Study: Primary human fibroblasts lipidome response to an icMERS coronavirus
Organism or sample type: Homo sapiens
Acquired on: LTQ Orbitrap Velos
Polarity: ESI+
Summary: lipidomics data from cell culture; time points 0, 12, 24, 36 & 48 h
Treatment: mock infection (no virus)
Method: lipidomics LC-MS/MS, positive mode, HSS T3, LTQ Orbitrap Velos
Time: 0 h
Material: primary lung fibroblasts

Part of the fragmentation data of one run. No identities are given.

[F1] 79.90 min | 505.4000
487.4451:100 447.4541:32 445.3256:29 488.4905:29 496.9016:24 497.5196:20 496.2751:19 252.1743:12 461.3550:10 446.7078:10 428.4845:9 305.0908:9 420.2924:9 449.4848:8 433.4965:8 469.4267:7 407.2628:7 421.2378:7 463.1640:6 441.1070:6 406.1443:5 489.3082:5

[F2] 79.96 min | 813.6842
183.9581:100 795.8351:22 754.6596:13 795.2012:9 753.7347:7 796.7564:6 689.8055:3 755.7048:3 778.2395:2 771.7261:2 558.8869:2 540.5899:2 630.6644:2

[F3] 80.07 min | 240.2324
181.9648:100 181.0743:85 180.0175:52 222.1657:49 198.1768:22 223.1668:22 179.0563:17 86.0740:16 198.9961:12 196.0827:10 164.1676:8 155.1058:8 169.0880:7 183.1363:6 197.0968:6 212.0930:6 194.1673:5 139.0213:5 208.0999:4 132.9586:3 184.2377:3 199.9537:3

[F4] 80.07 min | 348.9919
288.9811:100 119.0861:72

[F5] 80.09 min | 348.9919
331.2216:100 289.1508:51 340.3485:31 291.0456:29 307.2875:18 287.2951:14 233.1412:13 332.1963:13 313.2288:13 261.1759:13 321.3123:13 132.9566:12 149.0079:12 305.3780:12 85.1168:12 153.1705:12 167.2012:8 290.2012:8 246.8452:8 159.1203:7 304.0064:7 82.9743:7

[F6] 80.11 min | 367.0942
349.2034:100 309.0529:80 306.9452:44 340.2057:35 331.4022:16 350.0755:10 181.0577:9 307.9186:8 279.1369:8 325.1791:8 235.2194:8 199.1154:7 323.1288:6 324.0993:6 237.0833:6 280.2786:6 173.1155:5 257.3127:5 293.2443:5 321.3257:5 339.2566:5 179.1180:4

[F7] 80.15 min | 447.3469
289.1256:100 141.0041:87 307.1511:38 85.0324:28 99.0227:19 148.9412:7 431.0991:4 429.2724:3 286.7532:2 167.0044:2

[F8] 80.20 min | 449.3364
431.4446:100 391.3663:60 141.1234:49 290.2089:48 142.0679:40 291.1512:37 289.2817:31 389.3018:31 309.3561:20 308.3601:20 432.4182:19 307.1735:11 179.0205:8 393.3920:8 364.2690:7 100.0971:7 390.3593:7 335.3772:7 151.1944:7 239.2288:6 143.0648:5 109.1136:5

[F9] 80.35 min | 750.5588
184.0736:100 185.0766:17 186.0778:10 626.5890:10 329.7139:6 387.2883:6 448.7917:5 739.3636:5 361.2725:5 511.7169:5 387.7663:5 562.3926:5 508.6688:4 517.8494:4 517.8736:4 138.9900:4 167.0714:4

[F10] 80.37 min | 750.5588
732.7932:100 626.6539:81 183.9669:59 390.3585:58 733.8605:44 690.6619:30 387.3724:29 665.5972:23 691.7192:21 692.7540:20 627.4251:17 707.4598:16 417.4127:15 392.4311:15 652.7179:14 731.8846:13 479.4962:13 662.5096:12 361.2894:11 661.4190:11 166.0151:9 708.2426:9

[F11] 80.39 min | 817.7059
183.9721:100 799.8299:29 184.9813:28 186.0320:7 757.7481:4 758.6169:4 800.7313:4 733.2389:3 756.9099:3 774.4091:2

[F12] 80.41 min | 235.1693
118.0827:100 217.1761:23 193.0309:12 179.0910:6 218.1209:4 173.0976:3 176.9916:3 163.1310:3

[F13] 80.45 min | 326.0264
266.0042:100 267.1057:40 308.3497:28 309.3028:15 307.3603:14 268.0707:8 284.0393:4 208.0971:3 181.0200:3 87.9602:3 289.3140:2 238.2050:2 281.2104:2 134.9487:2

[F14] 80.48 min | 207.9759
207.9763:100 166.0874:1 190.1594:1 146.0320:1

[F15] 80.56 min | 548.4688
475.4972:100 530.4998:96 531.3882:92 540.1545:61 489.3981:51 490.2525:40 305.2294:24 491.2344:22 418.3024:21 512.5356:19 488.3605:18 306.2071:16 419.5119:14 513.4846:13 460.4499:12 532.1757:10 471.4489:10 422.2361:9 328.0896:9 231.2473:9 520.8058:8 251.0937:8

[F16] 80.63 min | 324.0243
264.9874:100 264.0033:45 222.9769:20

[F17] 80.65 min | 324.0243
265.1121:100 306.2369:89 264.0930:88 305.2642:38 282.0661:27 307.3081:17 266.0859:15 180.0436:15 163.9921:14 179.0347:14 281.3322:12 263.1062:11 268.1979:9 280.2960:8 250.1539:7 210.2103:6 125.0701:6 235.2431:6 252.2902:5 236.1193:5 260.2408:5 177.1565:4

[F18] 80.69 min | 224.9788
179.0969:100 207.2615:55 165.1810:24 184.0870:15 183.0706:11 151.1955:10 208.2026:10 182.1737:8 197.0529:6 169.1839:6 211.0527:5 167.0326:4 196.1684:4 197.9746:3 123.1670:3 113.1523:3 155.1073:2

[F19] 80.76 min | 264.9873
222.9769:100 264.9867:68 223.9781:66 224.9789:28 221.9929:10 207.0033:5 247.9726:3 132.1384:2

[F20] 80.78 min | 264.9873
132.0554:100 247.2420:91 133.0618:88 134.0768:25 223.1434:21 181.1071:18 177.0341:18 205.2026:17 207.0772:15 122.9804:12 149.0326:7 137.0310:7 147.1477:7 221.2701:6 237.0713:6 165.1111:6 175.1329:6 191.0234:6 139.0826:5 189.2263:5 125.0982:5 244.1220:5

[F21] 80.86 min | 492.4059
447.4738:100 474.4581:66 475.4462:40 433.3348:25 434.3854:16 380.8959:11 456.5272:10 432.4381:8 484.0897:7 392.2626:7 435.4460:7 238.1440:6 449.2268:6 404.0623:6 338.2581:6 222.0466:6 407.2029:6 446.4241:5 473.5106:5 457.5235:5 378.2276:5 327.1403:4

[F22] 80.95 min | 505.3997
487.4999:100 488.5664:35 447.3454:34 445.5331:22 497.0055:18 446.5356:14 461.1619:14 444.8029:14 431.2986:13 417.4830:12 420.1975:10 249.2688:10 163.1391:10 448.4419:9 263.1978:9 421.1806:9 459.5116:8 359.3847:8 227.2267:7 495.5880:7 394.2263:7 165.1633:7

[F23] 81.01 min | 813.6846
183.9487:100 795.6621:27 754.7203:10 796.5426:7 753.4881:5 571.4782:3 553.8791:2 628.6664:2 756.0654:2 751.7549:2

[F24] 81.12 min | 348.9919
288.9866:100 112.0765:97 278.2200:69 299.9332:63 295.1167:62 149.9111:58 159.0239:58 318.1306:57 158.1142:57 118.0097:56 203.2348:55 118.9146:53 277.7182:52

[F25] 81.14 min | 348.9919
331.2552:100 291.2315:32 332.2550:25 289.2788:24 303.2380:22 89.0539:17 306.2984:16 247.1783:11 139.0060:10 290.2711:10 233.0739:9 151.0684:9 182.0525:8 237.1896:7 163.1465:7 245.1750:7 260.2514:6 285.2679:6 196.1052:4 263.9497:4 199.2137:4 286.1216:4

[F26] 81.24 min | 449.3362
290.3402:100 291.2903:83 391.2638:78 141.1073:77 142.1279:57 389.2039:56 289.1797:54 432.4872:34 309.2580:33 308.2878:30 361.3823:24 430.7247:20 364.0552:18 345.1646:16 390.1719:16 433.3164:14 403.4851:14 408.2579:14 179.1666:14 405.3488:14 414.3975:12 143.1572:12

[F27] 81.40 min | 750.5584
184.0734:100 185.0773:28 186.0774:11 626.5799:9 231.9598:5 202.2270:5 95.8689:5 320.1170:5 247.7202:4

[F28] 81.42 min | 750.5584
184.0663:100 626.7828:86 732.8477:77 390.3355:70 609.7714:39 364.4314:35 663.6468:32 690.6545:31 707.8367:27 507.5563:21 652.7351:21 361.2731:18 451.5009:18 706.3755:16 722.4867:14 387.4734:14 665.2293:14 714.6696:13 733.9213:13 742.3012:13 185.2062:13 365.4161:12

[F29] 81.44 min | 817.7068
183.9754:100 799.7351:31 185.0728:25 800.5877:8 186.0336:6 757.7574:3 686.5123:3 758.7082:3 781.8260:2 671.5827:2

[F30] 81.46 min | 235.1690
118.1246:100 217.1530:19 193.0305:16 179.1388:7 218.1555:5 179.9359:3

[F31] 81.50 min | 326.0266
265.9019:100 267.0615:53 308.2338:36 309.2639:14 284.2544:8 307.2198:8 217.1853:4 263.2521:4 269.1868:3 181.0675:3 193.9929:3 252.1845:3 282.1910:3 172.1004:3 216.0925:3 292.2937:3 251.2599:3 227.1191:3 211.2119:2 283.2249:2 290.2059:2 240.1995:2

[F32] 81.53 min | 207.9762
207.9762:100 166.0865:2 190.1579:1 190.1244:1 166.1236:1 206.1751:1 163.1650:1 160.9314:1 91.0390:1 113.8578:1

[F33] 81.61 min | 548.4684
475.5146:100 531.5079:56 530.4899:36 489.3086:32 490.4352:22 471.5161:15 306.1833:14 488.1315:11 539.9109:11 474.7304:11 529.8313:10 305.1969:10 506.3824:10 463.2035:9 367.1277:9 418.2291:9 270.1921:8 283.1662:7 424.8305:7 512.3956:7 502.4115:6 432.4960:6

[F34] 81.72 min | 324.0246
264.9873:100 222.9769:45 264.0033:40

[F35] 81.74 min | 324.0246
265.1007:100 306.2954:92 264.0838:84 305.2410:31 307.2477:24 282.0878:14 180.0483:12 266.0898:11 281.1187:10 178.9539:9 236.1881:9 261.2440:8 221.1674:8 239.0401:7 253.2547:7 262.1420:6 267.1130:6 289.2081:6 288.2737:5 277.2587:5 181.0097:5 280.1916:4

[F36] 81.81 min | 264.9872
222.9769:100 264.9868:75 223.9781:68 224.9789:30 221.9928:9 207.0033:4 247.9720:3 133.1412:2

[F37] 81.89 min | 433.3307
275.1281:100 320.9331:93 289.0309:91 416.3795:73 415.4299:72 323.0614:65 127.0446:64 141.0568:52 85.0488:47 293.2183:43 375.1392:41 373.1809:36 307.2521:31 148.9926:28 424.9941:16 376.2041:13 345.1904:12 178.0449:11 374.3617:10 392.1684:9 210.9868:9 308.1141:8

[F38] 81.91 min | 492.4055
447.3260:100 474.5187:91 475.3426:39 483.8342:29 448.0430:24 433.2494:23 434.4119:21 270.2835:20 432.3538:18 404.4514:16 273.7542:12 457.3996:11 325.2491:10 264.2351:9 167.0771:9 330.1881:8 358.1291:8 407.4173:8 179.0827:8 436.1586:8 329.3915:7 386.3270:7

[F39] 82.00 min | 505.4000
487.4406:100 447.4010:60 445.5193:23 488.4854:22 429.4559:19 446.3559:16 497.1152:15 221.1803:13 459.3460:13 367.0796:12 411.2401:11 484.9582:10 343.2965:10 461.5263:9 255.2321:9 462.4241:9 299.2088:8 335.2349:8 443.1941:8 463.4312:8 431.3858:7 370.8444:7

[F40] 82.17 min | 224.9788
179.0145:100 207.1515:89 165.1003:24 197.1312:17 183.1607:16 208.1810:11 111.0091:11 184.0091:10 189.1122:8 123.1408:7 167.1328:7 141.1013:7 169.0844:7 137.1463:6 206.1042:6 178.1057:4 151.0750:4 182.2048:4 168.1074:3 160.9556:3 143.1517:2

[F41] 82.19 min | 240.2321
181.9803:100 181.0859:81 180.0612:44 222.0802:36 223.1857:23 199.1019:14 86.1146:8 198.1024:7 196.2315:6 183.0018:5 127.1210:5 138.8227:5 204.1931:4 195.1765:4 212.1924:3 142.0536:3 215.0912:3 115.0289:3 123.0803:3 170.1812:3 150.0661:3 58.9973:3

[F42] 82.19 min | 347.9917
288.9818:100 239.1274:60 291.1693:55 179.0282:44 189.7749:43 121.8897:43 199.0647:41

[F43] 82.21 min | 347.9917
331.3014:100 289.2426:20 307.1100:16 263.2168:15 233.2072:12 291.0382:12 321.3936:10 271.2263:9 195.1002:9 149.0734:9 340.7848:8 165.1130:7 306.2781:6 197.1057:6 317.2800:6 314.0464:6 288.0232:6 249.1924:5 267.0515:5 168.1594:5 320.0893:5 308.0430:5

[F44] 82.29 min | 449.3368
431.4429:100 291.2587:50 141.1139:48 391.3284:40 142.1685:35 389.2958:34 290.1982:33 309.3123:21 406.9541:20 289.2021:19 432.3550:17 308.2524:17 433.2306:16 85.0985:15 387.3877:11 143.1770:11 403.4935:7 404.4377:7 265.2324:7 179.0713:7 347.2644:7 219.2424:6

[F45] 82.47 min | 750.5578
626.7910:100 184.0586:89 732.7131:79 364.3023:60 733.5403:37 629.4626:36 689.5607:30 387.3669:27 692.3082:26 665.4509:23 690.5588:23 625.9899:22 627.8622:20 563.5367:19 609.6377:18 705.6966:18 392.3687:17 319.0037:17 547.5995:15 663.6718:15 676.5704:15 582.2725:13

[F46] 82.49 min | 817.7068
183.9788:100 799.8107:38 185.0825:28 185.9777:9 782.8953:5 758.9236:4 782.1649:4 800.7591:4 686.7742:3 757.6138:3 433.1781:3 430.2653:3 774.8122:3 740.6193:3 729.6327:2 634.7514:2 551.3301:2 673.4649:2

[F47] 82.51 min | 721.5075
703.5128:100 704.6240:89 184.0341:46 661.5936:41 623.6961:29 663.5156:27 574.6905:27 637.5451:25 636.2180:24 595.9549:20 646.5363:17 437.3380:15 295.1727:15 662.5507:15 712.1254:14 590.2683:14 524.4539:13 291.2834:13 579.4265:13 540.2780:13 532.6219:13 598.7305:11

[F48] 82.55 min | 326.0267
266.0069:100 267.0331:47 309.3243:12 291.0802:9 284.2085:9 307.3216:8 268.0950:7 283.2927:5 222.2494:5 181.0093:4 282.2056:3 226.2084:3 289.7355:3 211.2313:3 318.2698:3 293.2326:2 262.3019:2 237.1866:2

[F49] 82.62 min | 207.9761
207.9762:100 166.0860:2 190.1598:2 190.1227:1 172.9717:1 124.8280:1

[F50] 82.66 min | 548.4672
475.4581:100 531.5554:57 540.2079:56 530.6116:55 489.4661:35 471.4530:35 490.4520:26 418.2292:19 305.2192:13 488.3863:12 513.4328:10 532.9573:10 419.2622:10 512.4369:10 221.9401:9 306.2706:8 503.3556:8 431.3183:7 278.3333:7 473.5664:7 417.4556:7 383.2137:6

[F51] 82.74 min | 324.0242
264.9868:100 263.9015:92 306.2567:74 305.2520:43 266.0501:43 307.2281:24 179.0079:15 239.2346:15 279.2803:15 180.1384:10 295.3047:9 296.2845:8 164.0853:8 225.1495:8 288.2080:8 178.0860:8 267.3342:7 282.1680:7 281.2385:7 226.1856:6 212.1912:6 241.9294:6

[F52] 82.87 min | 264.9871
132.0423:100 247.1146:87 133.1584:82 134.1066:18 180.9513:18 205.0493:16 219.1867:16 206.0497:12 207.0483:12 222.9214:10 149.0586:9 222.0645:9 109.0790:9 209.1570:8 177.1346:7 192.1340:6 255.9201:5 189.1721:5 248.1776:5 125.0954:4 201.2400:4 153.0843:4

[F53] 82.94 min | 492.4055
447.3823:100 474.5461:73 475.5091:68 432.3878:22 484.3385:9 235.0612:9 435.2841:9 310.3120:9 433.3238:8 407.2894:8 325.2399:8 483.5657:8 179.0361:7 450.4272:7 476.3601:7 358.7044:6 184.9474:6 361.2911:5 249.1455:5 307.3811:5 292.1042:5 464.4106:5

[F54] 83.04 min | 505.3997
487.4764:100 447.3724:34 445.4099:34 446.2344:13 420.2201:13 496.9709:13 373.3864:9 486.8324:9 461.3438:9 460.4102:7 463.2266:7 388.8976:7 395.7415:7 331.3167:7 443.4113:6 423.2945:6 165.2038:6 297.3443:5 215.0887:5 307.2995:5 391.4175:5 431.3186:5

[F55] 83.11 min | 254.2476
236.2500:100 237.2589:70 195.2198:25 196.1169:23 219.1504:20 212.0968:18 194.1986:16 86.1102:12 226.2057:10 126.1046:9 124.0622:9 127.1206:8 153.0903:8 166.1583:8 159.1326:8 208.1765:8 198.1167:7 182.1073:7 218.2154:7 210.1287:6 161.1365:6 96.0841:6

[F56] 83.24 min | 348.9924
288.9832:100 229.8428:44 278.2747:43

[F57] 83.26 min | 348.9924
291.1131:100 195.1688:81 330.3102:70 193.2263:51 332.2318:46 122.9914:42 267.2725:42 288.3104:39 289.0921:33 313.3867:33 261.1712:27 314.3188:26 161.1436:25 177.1696:25 307.1495:24 303.1409:22 143.1414:21 304.1216:21 290.2118:20 282.2213:19 184.7772:17 275.2086:15

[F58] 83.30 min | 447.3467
289.2060:100 141.0673:91 307.2059:39 85.0608:22 99.0539:19 148.9448:7 431.3040:4 429.5051:3

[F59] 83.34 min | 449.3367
431.3455:100 291.1488:39 290.1871:30 141.0458:27 391.2372:26 389.1255:21 142.0365:18 390.2329:15 289.2930:15 85.1106:13 432.3284:10 308.3749:8 179.0616:8 347.3790:7 365.1599:7 433.2134:7 407.3661:6 414.3149:6 143.1243:5 292.0253:5 309.2355:5 167.0587:5

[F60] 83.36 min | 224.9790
179.0960:100 207.1900:98 183.0746:27 184.0017:26 165.0807:25 151.0670:22 197.1722:17 123.0568:12 189.2248:12 182.0223:11 208.1820:10 167.0227:9 155.0383:5 168.0939:5 109.0458:5 121.9683:4 142.9698:4 121.0167:4 117.0189:4 85.9390:4 139.1347:3 149.1759:3

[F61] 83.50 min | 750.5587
184.0733:100 185.0774:24 626.5807:11 358.9509:6 468.8432:6 740.1659:6 141.8676:6 534.1462:6 191.8571:5

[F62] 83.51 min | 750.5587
732.7197:100 626.7882:61 184.0352:38 364.3945:22 707.5790:17 697.8783:16 185.2151:15 617.1183:14 665.6597:13 693.2254:12 706.4447:12 390.2708:12 663.7696:12 690.6083:11 667.6851:10 479.4335:9 691.6259:8 522.5867:8 252.2148:8 365.4047:8 387.3267:8 454.2759:7

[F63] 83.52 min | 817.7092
184.0733:100 185.0768:15 124.9996:6 186.0776:5
